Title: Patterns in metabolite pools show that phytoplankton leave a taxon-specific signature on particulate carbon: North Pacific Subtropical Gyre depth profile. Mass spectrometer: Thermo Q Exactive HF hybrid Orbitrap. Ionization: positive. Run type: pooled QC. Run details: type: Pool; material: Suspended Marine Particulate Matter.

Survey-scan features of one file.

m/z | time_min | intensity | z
173.081 | 1.78 | 2.1e4 | -
114.074 | 1.79 | 1.0e5 | -
214.064 | 1.79 | 5.7e4 | -
133.101 | 1.79 | 2.0e4 | -
228.123 | 1.80 | 2.0e4 | -
230.065 | 1.81 | 2.2e4 | -
136.062 | 1.82 | 2.2e5 | -
171.088 | 1.82 | 2.3e4 | -
130.159 | 1.82 | 7.9e4 | -
373.098 | 1.82 | 2.1e4 | -
373.245 | 1.83 | 2.5e4 | -
279.138 | 1.83 | 2.2e4 | -
133.076 | 1.83 | 2.0e4 | -
134.081 | 1.83 | 2.5e4 | -
157.061 | 1.83 | 2.1e4 | -
246.170 | 1.84 | 1.0e5 | 1
334.685 | 1.85 | 2.1e4 | -
216.096 | 1.86 | 1.3e5 | -
144.982 | 1.86 | 1.9e4 | -
197.081 | 1.86 | 5.0e4 | -
96.056 | 1.86 | 4.2e4 | -
142.052 | 1.86 | 3.0e4 | -
132.077 | 1.87 | 4.5e4 | -
136.062 | 1.88 | 1.9e5 | -
259.100 | 1.88 | 9.5e4 | -
207.029 | 1.88 | 3.2e4 | -
385.111 | 1.88 | 9.2e4 | -
407.093 | 1.88 | 3.6e4 | -
167.143 | 1.88 | 2.1e4 | -
209.104 | 1.88 | 2.0e4 | -
167.549 | 1.89 | 2.4e4 | -
269.248 | 1.89 | 2.1e4 | -
123.044 | 1.89 | 3.2e4 | -
164.082 | 1.90 | 2.3e4 | -
401.251 | 1.91 | 2.4e4 | -
155.070 | 1.92 | 3.5e4 | -
241.216 | 1.92 | 3.1e4 | -
171.102 | 1.92 | 2.7e4 | -
191.090 | 1.92 | 2.6e5 | 1
121.029 | 1.92 | 2.9e4 | -
217.107 | 1.92 | 2.2e4 | -
208.116 | 1.93 | 1.8e5 | -
259.115 | 1.93 | 4.1e4 | -
132.081 | 1.93 | 3.3e4 | -
325.140 | 1.93 | 2.2e4 | -
146.060 | 1.94 | 1.1e5 | -
159.092 | 1.94 | 5.1e4 | -
144.081 | 1.94 | 5.0e4 | -
111.081 | 1.94 | 3.9e4 | -
221.092 | 1.94 | 2.6e4 | -
169.097 | 1.94 | 2.3e4 | -
203.081 | 1.94 | 2.3e4 | -
373.099 | 1.94 | 2.0e4 | -
246.008 | 1.94 | 2.0e4 | -
227.079 | 1.94 | 4.6e4 | -
227.176 | 1.94 | 3.5e4 | -
130.065 | 1.94 | 3.4e4 | -
162.087 | 1.94 | 2.9e4 | -
109.023 | 1.94 | 2.5e4 | -
115.087 | 1.95 | 1.9e5 | -
103.051 | 1.95 | 9.6e4 | -
159.077 | 1.95 | 5.7e4 | -
120.056 | 1.95 | 3.6e4 | -
132.113 | 1.95 | 3.2e4 | -
131.118 | 1.95 | 2.8e4 | -
135.092 | 1.95 | 2.6e4 | -
185.024 | 1.95 | 2.2e4 | -
204.098 | 1.95 | 2.2e4 | -
197.117 | 1.95 | 2.1e4 | -
195.102 | 1.95 | 2.1e4 | -
183.102 | 1.95 | 3.4e4 | -
210.998 | 1.95 | 3.0e4 | -
180.575 | 1.95 | 2.9e4 | -
419.153 | 1.95 | 2.1e4 | -
167.034 | 1.96 | 2.2e4 | -
136.062 | 1.98 | 2.0e5 | -
173.081 | 1.99 | 2.6e4 | -
122.020 | 1.99 | 2.0e4 | -
246.170 | 1.99 | 3.2e4 | -
222.672 | 1.99 | 2.2e4 | -
265.104 | 2.00 | 2.0e4 | -
133.927 | 2.00 | 2.0e4 | -
343.714 | 2.01 | 2.7e4 | -
259.115 | 2.01 | 2.1e4 | -
133.101 | 2.01 | 2.0e4 | -
193.013 | 2.02 | 4.3e4 | -
180.575 | 2.02 | 1.9e4 | -
171.101 | 2.04 | 2.2e4 | -
136.062 | 2.05 | 2.4e5 | -
299.258 | 2.05 | 2.7e4 | -
199.096 | 2.07 | 4.0e4 | -
110.522 | 2.07 | 3.5e4 | -
288.192 | 2.07 | 2.1e4 | -
216.095 | 2.07 | 1.2e5 | -
222.171 | 2.07 | 2.9e4 | -
194.140 | 2.07 | 2.9e4 | -
142.052 | 2.07 | 2.5e4 | -
177.114 | 2.08 | 8.4e4 | -
328.197 | 2.08 | 6.9e4 | -
302.208 | 2.08 | 2.5e4 | -
196.017 | 2.08 | 2.1e4 | -
333.152 | 2.09 | 1.8e5 | 1
150.085 | 2.09 | 2.3e4 | -
344.228 | 2.09 | 1.4e5 | 1
327.202 | 2.09 | 1.1e5 | -
349.184 | 2.09 | 9.2e4 | -
372.260 | 2.09 | 6.5e4 | -
356.228 | 2.09 | 6.4e4 | -
311.170 | 2.10 | 5.4e4 | -
340.197 | 2.10 | 4.6e4 | -
295.139 | 2.10 | 2.5e4 | -
218.139 | 2.10 | 2.5e4 | -
377.145 | 2.10 | 2.2e4 | -
317.121 | 2.10 | 1.1e5 | -
263.143 | 2.10 | 2.6e4 | -
215.114 | 2.10 | 2.1e4 | -
245.186 | 2.10 | 2.0e4 | -
436.343 | 2.10 | 1.9e4 | -
253.191 | 2.11 | 5.5e4 | -
122.060 | 2.11 | 2.4e4 | -
332.218 | 2.11 | 2.2e4 | -
298.097 | 2.12 | 2.2e5 | 1
136.062 | 2.12 | 2.0e5 | -
171.101 | 2.12 | 2.0e4 | -
314.092 | 2.13 | 8.9e4 | -
136.062 | 2.13 | 2.0e5 | -
275.113 | 2.13 | 6.1e4 | -
165.068 | 2.14 | 2.0e4 | -
110.084 | 2.15 | 2.2e4 | -
136.076 | 2.15 | 3.2e4 | -
305.166 | 2.15 | 2.5e4 | -
358.208 | 2.15 | 2.0e4 | -
156.966 | 2.18 | 1.9e4 | -
227.176 | 2.19 | 1.7e5 | 1
393.174 | 2.19 | 1.9e4 | -
136.062 | 2.19 | 1.8e5 | -
265.155 | 2.19 | 2.4e4 | -
171.102 | 2.19 | 2.1e4 | -
216.096 | 2.21 | 1.1e5 | 1
302.208 | 2.21 | 2.4e4 | -
159.027 | 2.21 | 2.0e4 | -
171.101 | 2.22 | 2.5e4 | -
142.052 | 2.23 | 2.1e4 | -
271.115 | 2.24 | 1.2e5 | -
249.133 | 2.24 | 3.0e4 | -
214.116 | 2.25 | 5.0e4 | -
229.107 | 2.25 | 3.6e4 | -
294.191 | 2.25 | 3.0e4 | -
266.160 | 2.25 | 2.6e4 | -
373.098 | 2.25 | 2.5e4 | -
338.181 | 2.25 | 2.5e4 | -
189.959 | 2.25 | 1.9e4 | -
283.263 | 2.26 | 4.3e4 | -
171.101 | 2.26 | 2.6e4 | -
111.985 | 2.27 | 2.3e4 | -
245.186 | 2.30 | 1.4e5 | 1
171.101 | 2.31 | 2.2e4 | -
110.522 | 2.32 | 3.9e4 | -
227.114 | 2.32 | 2.0e4 | -
196.108 | 2.32 | 2.0e4 | -
167.549 | 2.32 | 2.0e4 | -
124.051 | 2.33 | 2.7e4 | -
147.100 | 2.33 | 1.1e5 | -
197.123 | 2.36 | 5.1e4 | -
163.117 | 2.36 | 3.7e4 | -
180.120 | 2.36 | 2.7e4 | -
179.112 | 2.36 | 2.2e4 | -
230.065 | 2.36 | 2.1e4 | -
141.055 | 2.36 | 2.0e4 | -
181.128 | 2.36 | 1.4e5 | -
164.101 | 2.36 | 8.1e4 | -
166.136 | 2.36 | 7.6e4 | -
133.086 | 2.36 | 4.0e4 | -
111.081 | 2.36 | 3.5e4 | -
134.094 | 2.36 | 2.9e4 | -
164.126 | 2.37 | 4.5e4 | -
171.101 | 2.37 | 2.0e4 | -
136.062 | 2.38 | 1.6e5 | -
120.085 | 2.38 | 2.0e4 | -
295.166 | 2.39 | 4.7e4 | -
142.052 | 2.39 | 2.2e4 | -
151.092 | 2.40 | 2.9e4 | -
104.090 | 2.40 | 2.8e4 | -
160.072 | 2.40 | 2.6e4 | -
183.989 | 2.40 | 2.5e4 | -
216.095 | 2.41 | 1.1e5 | -
118.069 | 2.41 | 4.2e4 | -
118.123 | 2.41 | 2.3e4 | -
347.168 | 2.42 | 3.1e4 | -
144.066 | 2.42 | 2.0e4 | -
136.062 | 2.43 | 1.6e5 | -
265.155 | 2.43 | 7.3e4 | -
115.039 | 2.43 | 2.0e4 | -
196.017 | 2.44 | 2.0e4 | -
216.096 | 2.44 | 1.2e5 | -
177.164 | 2.44 | 2.0e4 | -
190.073 | 2.45 | 3.9e4 | -
108.056 | 2.45 | 2.3e4 | -
153.066 | 2.45 | 3.0e4 | -
217.107 | 2.45 | 2.1e4 | -
